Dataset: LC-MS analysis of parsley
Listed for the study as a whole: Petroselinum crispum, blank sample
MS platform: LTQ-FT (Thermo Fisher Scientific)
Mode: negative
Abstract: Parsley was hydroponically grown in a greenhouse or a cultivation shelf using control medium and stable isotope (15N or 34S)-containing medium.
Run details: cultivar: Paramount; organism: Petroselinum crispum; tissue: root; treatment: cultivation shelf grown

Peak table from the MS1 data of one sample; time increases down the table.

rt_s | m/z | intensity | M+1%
681 | 747.0966 | 5.9e4 | -
681 | 974.5393 | 5.7e4 | -
681 | 748.6503 | 5.6e4 | -
681 | 724.6519 | 5.5e4 | -
681 | 614.1617 | 5.4e4 | -
681 | 690.9301 | 4.8e4 | -
681 | 675.7550 | 4.8e4 | -
681 | 610.5727 | 4.7e4 | -
681 | 1058.5004 | 4.6e4 | -
681 | 1026.5096 | 4.5e4 | -
681 | 518.4668 | 4.3e4 | 34
681 | 552.7463 | 4.1e4 | -
681 | 518.8405 | 4.0e4 | -
681 | 483.7235 | 3.7e4 | -
681 | 1060.4981 | 3.6e4 | -
681 | 839.1742 | 3.5e4 | -
681 | 483.0744 | 3.4e4 | -
681 | 845.0847 | 3.4e4 | -
681 | 479.8543 | 3.3e4 | -
681 | 976.5381 | 3.3e4 | -
681 | 615.7954 | 3.2e4 | -
681 | 1105.4737 | 3.1e4 | -
681 | 789.6272 | 2.8e4 | -
681 | 671.9704 | 2.7e4 | -
681 | 562.5154 | 2.7e4 | -
681 | 554.7321 | 2.7e4 | -
681 | 450.5072 | 2.6e4 | -
681 | 606.0745 | 2.5e4 | -
681 | 792.6392 | 2.5e4 | -
681 | 517.3490 | 2.3e4 | -
681 | 345.4707 | 1.9e4 | -
681 | 451.0718 | 1.7e4 | -
681 | 368.5018 | 1.7e4 | -
681 | 448.5422 | 1.7e4 | -
681 | 670.7187 | 1.7e4 | -
681 | 481.4591 | 1.5e4 | -
681 | 394.8208 | 1.4e4 | -
683 | 750.2107 | 6.9e4 | -
683 | 686.6958 | 6.3e4 | -
683 | 1354.0164 | 3.2e4 | -
683 | 482.1038 | 3.1e4 | -
683 | 368.4990 | 2.5e4 | -
683 | 480.1743 | 2.4e4 | -
683 | 560.7628 | 2.4e4 | -
683 | 425.1892 | 2.3e4 | -
683 | 1182.4173 | 2.0e4 | -
683 | 527.0772 | 1.7e4 | -
683 | 564.2792 | 1.6e4 | -
683 | 460.6215 | 1.4e4 | -
685 | 519.9644 | 1.5e4 | -
688 | 368.4948 | 1.3e4 | -
692 | 225.0616 | 3.6e4 | -
694 | 245.0429 | 2.6e4 | -
694 | 302.0395 | 2.5e4 | -
694 | 263.0996 | 2.2e4 | -
696 | 303.0234 | 4.8e4 | -
696 | 312.0935 | 2.1e4 | -
698 | 488.1255 | 4.2e4 | -
698 | 526.0813 | 3.3e4 | -
698 | 269.0514 | 2.8e4 | -
698 | 259.9814 | 2.3e4 | -
698 | 265.0676 | 2.1e4 | -
698 | 483.0394 | 1.8e4 | -
698 | 416.0362 | 1.7e4 | -
700 | 445.0835 | 2.7e4 | -
700 | 601.1383 | 2.5e4 | -
700 | 277.1153 | 2.3e4 | -
700 | 316.0551 | 2.1e4 | -
700 | 453.0550 | 1.6e4 | -
700 | 333.0589 | 1.3e4 | -
700 | 711.1830 | 1.3e4 | -
700 | 474.1460 | 1.3e4 | -
702 | 453.0648 | 3.4e4 | -
702 | 145.0613 | 3.3e4 | -
702 | 278.0993 | 2.9e4 | -
702 | 501.1572 | 2.8e4 | -
702 | 434.0376 | 2.5e4 | -
702 | 539.1126 | 1.5e4 | -
704 | 615.1172 | 3.8e4 | -
704 | 235.0565 | 3.5e4 | -
706 | 235.0573 | 3.8e4 | -
706 | 427.0634 | 1.2e4 | -
708 | 243.0383 | 5.7e4 | -
708 | 191.0666 | 2.2e4 | -
708 | 778.3256 | 1.5e4 | 47
708 | 997.4287 | 1.4e4 | 130
708 | 426.1047 | 1.2e4 | -
710 | 329.0868 | 4.2e4 | -
710 | 1094.5114 | 3.3e4 | 111
710 | 924.3943 | 2.0e4 | 67
710 | 1240.5806 | 1.7e4 | 123
710 | 614.1843 | 1.5e4 | -
710 | 993.4382 | 1.4e4 | -
712 | 875.4060 | 5.7e4 | 58
712 | 1021.4755 | 5.3e4 | 64
712 | 1167.5462 | 4.8e4 | 38
712 | 948.4395 | 4.1e4 | 89
712 | 802.3719 | 3.4e4 | 107
712 | 145.0620 | 3.1e4 | -
712 | 1168.0479 | 2.7e4 | -
